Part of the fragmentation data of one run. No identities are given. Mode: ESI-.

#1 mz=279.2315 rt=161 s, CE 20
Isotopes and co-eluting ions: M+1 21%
{279.2318 1000}

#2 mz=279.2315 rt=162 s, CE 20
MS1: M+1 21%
{223.7927 834 | 243.8258 959 | 243.8396 1000}

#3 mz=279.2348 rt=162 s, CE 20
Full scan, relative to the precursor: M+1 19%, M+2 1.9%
{150.9134 183 | 159.9811 1000 | 247.8193 107 | 260.2207 107 | 279.2385 953}

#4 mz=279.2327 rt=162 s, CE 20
{143.8679 1000 | 268.0297 740}

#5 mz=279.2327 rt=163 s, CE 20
{146.0486 1000 | 159.8937 323 | 182.0440 968 | 279.2288 677}

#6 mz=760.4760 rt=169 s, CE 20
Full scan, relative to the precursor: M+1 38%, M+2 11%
{134.9836 41 | 152.0751 66 | 249.1845 291 | 249.1992 97 | 255.2379 803 | 256.2553 124 | 275.1678 54 | 293.1762 832 | 294.1828 226 | 307.1899 125 | 325.2023 1000 | 326.2010 177 | 326.2429 46 | 327.2097 132 | 356.4047 294 | 504.2319 54 | 523.2715 52 | 660.4186 121 | 760.4700 974}

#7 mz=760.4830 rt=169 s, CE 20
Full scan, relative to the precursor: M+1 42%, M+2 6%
{233.1564 148 | 249.1795 123 | 255.2317 742 | 256.2390 130 | 293.1761 638 | 294.1780 88 | 294.1949 116 | 294.2916 118 | 325.2069 1000 | 326.2227 120 | 731.1084 56 | 760.4894 593}

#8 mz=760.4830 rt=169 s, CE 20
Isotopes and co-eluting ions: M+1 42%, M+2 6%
{199.8132 96 | 249.1799 134 | 249.1924 130 | 255.2369 406 | 256.2337 57 | 275.1594 58 | 281.2189 67 | 293.1791 1000 | 294.1729 81 | 325.2009 754 | 326.2012 112 | 326.2243 61 | 452.2829 49 | 760.4850 333}

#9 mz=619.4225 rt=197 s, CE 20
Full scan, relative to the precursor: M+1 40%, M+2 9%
{399.7970 1000}

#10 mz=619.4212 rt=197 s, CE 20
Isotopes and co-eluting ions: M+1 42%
{111.1038 500 | 597.4232 528 | 608.4150 1000 | 610.3965 888 | 611.3966 611 | 617.5393 750}

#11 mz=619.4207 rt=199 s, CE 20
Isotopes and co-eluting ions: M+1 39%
{210.3805 1000}

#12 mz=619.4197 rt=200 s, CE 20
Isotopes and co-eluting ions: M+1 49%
{178.8495 1000}

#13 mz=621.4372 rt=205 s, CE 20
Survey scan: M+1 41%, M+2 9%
{116.3227 1000}

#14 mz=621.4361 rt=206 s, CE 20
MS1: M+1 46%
{295.9459 1000}

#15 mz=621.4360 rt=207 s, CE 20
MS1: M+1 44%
{224.0622 1000}

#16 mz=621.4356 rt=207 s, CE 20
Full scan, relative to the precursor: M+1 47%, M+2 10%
{225.4391 1000}

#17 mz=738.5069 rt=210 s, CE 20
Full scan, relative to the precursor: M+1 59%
{153.0011 97 | 279.2349 1000 | 280.2351 253 | 281.2398 74 | 738.5125 504}

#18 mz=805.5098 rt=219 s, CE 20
{152.9980 75 | 222.9930 115 | 263.1992 449 | 277.2169 1000 | 391.2169 163 | 404.1382 68 | 424.1092 50 | 442.2523 130 | 499.3022 150 | 553.2615 83 | 600.1638 88 | 787.3672 374}

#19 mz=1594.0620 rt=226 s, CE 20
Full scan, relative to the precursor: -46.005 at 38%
{277.2188 487 | 277.2935 87 | 278.2153 152 | 278.2315 94 | 513.3158 144 | 773.5267 427 | 774.5180 79 | 819.5270 1000 | 819.7514 84 | 820.5350 472 | 1548.0227 40 | 1548.1022 42}

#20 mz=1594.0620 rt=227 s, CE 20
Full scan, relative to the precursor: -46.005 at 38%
{277.2137 396 | 278.2152 294 | 773.5383 192 | 774.5303 43 | 819.5297 1000 | 820.5361 165 | 833.3572 188}

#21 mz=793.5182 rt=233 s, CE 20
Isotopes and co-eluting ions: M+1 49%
{148.9976 31 | 206.9973 38 | 225.0133 163 | 253.2169 509 | 277.2135 401 | 279.2252 36 | 537.2587 36 | 539.2903 44 | 749.5175 85 | 793.5237 1000}

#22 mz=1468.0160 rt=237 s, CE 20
{509.2910 99 | 721.5014 1000 | 721.6851 58 | 721.7557 66 | 722.5109 371 | 745.5039 908 | 746.5046 271 | 1468.0198 168}

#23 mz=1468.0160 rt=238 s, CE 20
{417.2330 40 | 509.2924 111 | 712.4933 131 | 721.5018 1000 | 722.5011 269 | 745.5056 807 | 746.4991 322 | 1468.0312 188}

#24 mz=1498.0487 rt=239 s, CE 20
{255.2326 47 | 721.5030 1000 | 721.6607 62 | 722.5032 312}

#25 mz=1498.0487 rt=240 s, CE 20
{255.2340 102 | 618.2933 41 | 714.5007 44 | 721.5034 1000 | 722.5223 412 | 739.5075 41 | 740.5459 55 | 747.5131 879 | 748.5193 342 | 1498.0531 186}

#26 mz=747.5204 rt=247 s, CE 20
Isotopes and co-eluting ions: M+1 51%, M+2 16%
{152.9890 53 | 152.9982 65 | 255.2358 913 | 256.2373 394 | 279.2456 44 | 281.2487 378 | 282.2449 110 | 292.7886 41 | 417.2343 57 | 483.2869 49 | 491.2945 150 | 509.2741 87 | 511.2898 129 | 745.5314 46 | 747.5251 1000}

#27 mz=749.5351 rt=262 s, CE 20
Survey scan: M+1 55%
{152.9935 51 | 171.0076 47 | 255.2365 1000 | 256.2352 209 | 283.2612 363 | 284.2607 106 | 511.3137 58 | 749.5314 642}

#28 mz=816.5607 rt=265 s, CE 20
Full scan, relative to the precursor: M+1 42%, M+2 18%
{255.2530 59 | 269.2508 216 | 270.2188 86 | 279.2341 1000 | 356.7306 41 | 508.1695 114 | 756.5511 414 | 757.4973 50 | 757.5425 73 | 758.5682 76 | 766.5214 62 | 768.5452 149}

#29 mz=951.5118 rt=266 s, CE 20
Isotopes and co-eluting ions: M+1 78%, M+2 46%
{481.1526 25 | 523.1578 16 | 540.1660 208 | 541.1688 81 | 542.1616 22 | 550.1851 16 | 551.1897 20 | 553.1746 43 | 554.1833 120 | 555.1879 371 | 556.1915 178 | 557.1966 78 | 568.1885 16 | 626.2058 75 | 627.2117 98 | 628.1672 16 | 628.2225 62 | 905.4987 74 | 906.4980 55 | 907.5070 77 | 908.5043 18 | 951.5164 1000}

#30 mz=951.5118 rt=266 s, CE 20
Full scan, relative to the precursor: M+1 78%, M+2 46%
{497.1866 20 | 540.1649 187 | 541.1683 102 | 542.1639 36 | 551.1981 29 | 553.1782 34 | 554.1796 149 | 555.1888 452 | 556.1912 221 | 557.1904 89 | 626.2023 101 | 627.2076 101 | 628.2068 54 | 629.2234 18 | 905.5083 98 | 906.5168 73 | 907.5116 62 | 951.5118 1000}

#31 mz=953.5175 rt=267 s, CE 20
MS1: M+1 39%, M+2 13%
{540.1667 191 | 541.1688 173 | 542.1693 122 | 543.1696 22 | 551.1885 33 | 552.1938 27 | 553.1797 44 | 554.1823 150 | 555.1891 417 | 556.1902 433 | 557.1891 221 | 558.1945 49 | 626.2031 69 | 627.2058 121 | 628.2100 115 | 629.2126 66 | 905.5083 56 | 906.5147 129 | 907.5132 106 | 908.5132 59 | 951.5157 537 | 953.5188 1000}

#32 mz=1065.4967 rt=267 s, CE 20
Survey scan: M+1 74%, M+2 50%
{100.9332 380 | 156.9784 50 | 158.8920 110 | 158.9552 172 | 158.9756 1000 | 159.0183 45 | 159.9702 52 | 159.9817 87 | 159.9934 45 | 160.9885 56 | 553.1924 60 | 563.1522 41 | 595.1843 194 | 662.1018 87 | 710.1335 100 | 711.1459 331 | 712.0927 85 | 712.1543 91 | 1007.4546 117 | 1007.4989 74 | 1008.4516 87 | 1009.5178 48 | 1065.5043 361}

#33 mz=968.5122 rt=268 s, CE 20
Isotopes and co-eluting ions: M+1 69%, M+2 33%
{485.1637 48 | 497.1955 74 | 522.1467 19 | 541.1820 46 | 542.1616 23 | 544.1380 18 | 551.1949 19 | 553.2274 15 | 554.1755 57 | 555.1833 104 | 556.1926 153 | 557.1899 222 | 558.1952 43 | 569.1950 15 | 595.1636 21 | 627.2039 50 | 628.2114 33 | 629.2268 13 | 668.8596 138 | 906.4388 51 | 906.4894 38 | 907.5300 33 | 908.5038 27 | 908.5764 20 | 921.4700 15 | 966.5170 139 | 966.5960 20 | 968.5191 1000}

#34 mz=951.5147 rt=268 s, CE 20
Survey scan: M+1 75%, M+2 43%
{497.1847 18 | 540.1667 184 | 541.1659 87 | 542.1650 38 | 551.1913 21 | 553.1744 30 | 554.1818 133 | 555.1884 394 | 556.1902 173 | 557.1887 73 | 626.2030 89 | 627.2065 77 | 628.2101 66 | 629.2080 18 | 905.5070 95 | 906.5084 75 | 907.5139 48 | 951.5136 1000}

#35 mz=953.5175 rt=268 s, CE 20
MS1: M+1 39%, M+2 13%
{540.1649 190 | 541.1675 191 | 542.1653 116 | 543.1642 27 | 551.1885 36 | 552.1938 35 | 553.1780 44 | 554.1801 148 | 555.1871 478 | 556.1893 436 | 557.1899 237 | 558.1907 58 | 626.1998 78 | 627.2053 144 | 628.2078 123 | 629.2101 59 | 630.2112 22 | 905.5037 72 | 906.5089 118 | 907.5139 107 | 908.5212 56 | 909.5134 26 | 951.5118 543 | 953.5161 1000}

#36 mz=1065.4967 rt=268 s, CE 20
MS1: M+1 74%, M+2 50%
{100.9299 192 | 156.9723 78 | 158.9743 1000 | 159.9740 86 | 553.1724 43 | 555.1708 71 | 634.1099 154 | 635.1164 97 | 668.1711 43 | 677.1260 70 | 710.1084 107 | 710.1595 45 | 711.1419 312 | 712.1217 73 | 712.1708 51 | 989.4205 111 | 989.4769 92 | 991.4487 72 | 1007.4863 66 | 1008.4545 181 | 1009.4322 64 | 1048.5504 53 | 1065.4916 450}

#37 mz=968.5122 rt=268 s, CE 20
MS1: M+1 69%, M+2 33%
{281.2585 30 | 498.1859 20 | 523.1299 19 | 540.1672 29 | 541.1602 75 | 541.1896 31 | 542.1744 29 | 553.1998 16 | 554.1904 15 | 555.1741 67 | 556.0998 14 | 556.1559 37 | 556.1985 73 | 557.1955 142 | 558.1785 19 | 559.2013 12 | 570.1897 20 | 626.2174 13 | 627.2093 56 | 628.1949 57 | 629.1862 16 | 630.2178 19 | 906.5045 29 | 907.4689 17 | 952.4031 18 | 966.4995 116 | 966.5639 63 | 968.5179 1000}

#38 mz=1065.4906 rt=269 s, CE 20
{100.9294 83 | 100.9374 51 | 101.9319 50 | 158.9747 1000 | 555.1912 51 | 636.1616 171 | 661.1107 72 | 710.1338 151 | 711.1531 275 | 712.1308 57 | 713.1382 63 | 989.4538 57 | 990.4390 43 | 1007.4424 199 | 1008.4550 125 | 1065.4940 299}

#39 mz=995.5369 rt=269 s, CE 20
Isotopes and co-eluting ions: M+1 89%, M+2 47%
{495.1752 21 | 498.2013 12 | 539.1627 10 | 540.1698 12 | 552.1791 13 | 553.1527 13 | 554.1749 30 | 555.1720 13 | 568.2051 10 | 583.1840 52 | 584.1779 18 | 585.1797 10 | 597.2072 35 | 598.1801 11 | 598.2162 11 | 599.2173 30 | 600.2117 23 | 601.2221 12 | 670.2351 13 | 671.2593 15 | 672.1954 11 | 862.4880 13 | 949.5464 22 | 950.5537 35 | 951.5352 48 | 952.5620 13 | 993.4993 10 | 995.5378 1000}

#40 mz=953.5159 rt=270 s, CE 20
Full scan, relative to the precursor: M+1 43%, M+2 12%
{497.1805 24 | 540.1667 193 | 541.1677 194 | 542.1652 111 | 543.1738 37 | 551.1886 34 | 552.1903 31 | 553.1732 53 | 554.1822 153 | 555.1863 476 | 556.1920 405 | 557.1885 258 | 558.1878 70 | 626.2010 67 | 627.2042 138 | 628.2070 118 | 629.2115 60 | 905.5161 65 | 906.5109 150 | 907.5142 117 | 908.5157 77 | 909.5229 24 | 951.5144 567 | 953.5170 1000}

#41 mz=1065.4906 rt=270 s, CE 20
{100.9317 458 | 101.9303 55 | 158.9753 1000 | 159.9675 63 | 159.9782 54 | 434.5188 56 | 495.1821 43 | 554.1980 51 | 555.1799 92 | 661.1126 82 | 680.1135 43 | 693.1141 67 | 710.1252 115 | 711.1046 82 | 711.1501 229 | 712.1373 122 | 713.1489 46 | 873.5373 50 | 978.5323 249 | 989.4388 47 | 990.4432 106 | 1007.4471 174 | 1008.4461 233 | 1009.4498 46 | 1025.4325 77 | 1065.4821 384}

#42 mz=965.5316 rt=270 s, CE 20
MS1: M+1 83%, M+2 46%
{482.1645 45 | 495.1832 82 | 496.1765 25 | 511.1587 14 | 533.1606 18 | 540.1406 66 | 540.1754 74 | 540.3719 37 | 541.1778 62 | 542.1561 23 | 551.2002 33 | 553.1987 16 | 554.1770 87 | 555.1904 240 | 556.1981 266 | 557.1880 94 | 594.1821 16 | 626.2106 52 | 626.2375 19 | 626.3508 20 | 627.1895 33 | 628.2164 21 | 629.2189 62 | 670.2256 15 | 671.2461 16 | 905.5032 162 | 906.5177 76 | 965.5281 1000}

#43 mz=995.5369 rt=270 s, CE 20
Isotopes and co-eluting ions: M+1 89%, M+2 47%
{502.9574 15 | 553.1572 22 | 554.1817 19 | 555.1855 84 | 567.3799 24 | 583.1723 33 | 584.1890 11 | 585.1872 20 | 597.2117 24 | 598.2043 25 | 599.2011 62 | 600.2195 51 | 613.2277 11 | 624.1914 14 | 626.2110 29 | 627.1700 13 | 670.2323 41 | 671.2413 26 | 863.5062 16 | 905.4775 10 | 908.4941 11 | 924.5195 17 | 949.5591 48 | 950.5441 35 | 951.5134 63 | 952.5067 15 | 993.5463 19 | 995.5363 1000}

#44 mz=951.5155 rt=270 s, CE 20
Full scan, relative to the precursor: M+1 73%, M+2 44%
{482.1572 22 | 497.1790 17 | 540.1652 183 | 541.1678 88 | 542.1659 39 | 550.1829 17 | 551.1932 21 | 553.1694 34 | 554.1813 140 | 555.1893 407 | 556.1912 185 | 557.1949 69 | 626.2029 92 | 627.2078 96 | 628.2106 56 | 629.2114 19 | 905.5069 116 | 906.5126 73 | 907.5149 48 | 908.5308 19 | 951.5135 1000}

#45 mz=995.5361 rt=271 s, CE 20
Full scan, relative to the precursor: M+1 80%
{537.1735 28 | 540.1498 35 | 553.1530 86 | 554.1928 23 | 555.2058 27 | 556.1796 18 | 562.1832 17 | 583.1885 62 | 584.2212 45 | 585.1967 26 | 586.2195 13 | 598.1901 29 | 599.2314 21 | 601.2353 25 | 605.6242 26 | 628.1822 20 | 670.2164 81 | 671.2288 101 | 673.2485 13 | 905.4871 17 | 907.4634 31 | 924.4891 15 | 949.5502 50 | 950.5311 32 | 950.5774 25 | 951.5660 38 | 961.3145 18 | 995.5350 1000}

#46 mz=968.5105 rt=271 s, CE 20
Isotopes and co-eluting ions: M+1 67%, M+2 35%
{99.8527 16 | 483.1725 13 | 484.1719 14 | 498.1869 22 | 499.2154 39 | 513.1885 18 | 542.1764 48 | 543.2036 18 | 544.5161 165 | 554.1812 31 | 555.1828 74 | 556.1760 38 | 556.2162 57 | 557.1878 106 | 558.1686 34 | 558.2132 39 | 569.1514 15 | 569.1950 61 | 570.2809 13 | 583.1787 55 | 625.2281 76 | 626.2480 56 | 643.5414 40 | 905.4984 30 | 907.5182 35 | 966.5144 69 | 966.6035 17 | 968.5057 1000}

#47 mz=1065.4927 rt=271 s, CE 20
{100.9332 140 | 158.9752 1000 | 159.9735 128 | 160.0208 59 | 553.1746 43 | 555.1918 50 | 556.1804 53 | 595.1723 46 | 635.1260 60 | 679.1185 92 | 692.1276 102 | 710.1424 345 | 711.1547 193 | 712.1429 76 | 713.1469 58 | 728.1276 54 | 989.4309 71 | 1007.4473 197 | 1008.4177 46 | 1009.4850 70 | 1065.4966 165}

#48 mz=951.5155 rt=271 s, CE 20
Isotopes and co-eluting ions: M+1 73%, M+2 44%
{540.1660 182 | 541.1680 89 | 542.1660 29 | 551.1888 17 | 553.1758 39 | 554.1794 140 | 555.1887 379 | 556.1931 196 | 557.1940 73 | 626.2051 96 | 627.2113 93 | 628.2141 53 | 629.2151 25 | 905.5079 97 | 906.5095 81 | 907.5124 52 | 951.5136 1000}

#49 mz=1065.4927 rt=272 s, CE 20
{100.9316 76 | 158.9743 1000 | 159.9715 126 | 553.1635 50 | 555.1667 71 | 556.1829 49 | 661.1145 163 | 662.1530 45 | 710.1315 135 | 711.1320 241 | 712.1526 62 | 1002.3647 308 | 1007.4665 135 | 1008.4573 105 | 1009.4752 70 | 1065.4996 286}

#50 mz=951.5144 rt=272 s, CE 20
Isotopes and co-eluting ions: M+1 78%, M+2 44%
{497.1803 20 | 540.1652 179 | 541.1616 99 | 542.1724 37 | 551.1943 22 | 553.1740 32 | 554.1820 137 | 555.1857 388 | 556.1919 193 | 557.1912 58 | 596.2039 20 | 626.2032 80 | 627.2090 88 | 628.2039 40 | 628.2341 32 | 629.2451 17 | 905.5064 112 | 906.5073 62 | 907.5184 48 | 951.5154 1000}

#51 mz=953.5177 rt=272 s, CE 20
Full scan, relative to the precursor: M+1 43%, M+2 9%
{497.1842 29 | 524.1982 44 | 540.1605 180 | 541.1692 195 | 541.3015 30 | 542.1649 114 | 548.0858 51 | 551.1951 28 | 552.2023 34 | 553.1796 44 | 554.1773 126 | 555.1890 450 | 556.1905 422 | 557.1868 301 | 558.1881 56 | 595.1771 35 | 626.2014 49 | 627.2095 110 | 628.2050 57 | 629.2061 29 | 630.2261 29 | 905.5047 51 | 906.5161 138 | 907.5126 139 | 908.5136 46 | 951.5161 573 | 953.5162 1000}

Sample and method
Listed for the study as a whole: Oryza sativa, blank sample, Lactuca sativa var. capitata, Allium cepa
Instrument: Waters Xevo G2 Q-Tof
Sample: growth med: soil (promix and vermiculite); tissue: leaf, stem; organism: Arachis hypogaea
Data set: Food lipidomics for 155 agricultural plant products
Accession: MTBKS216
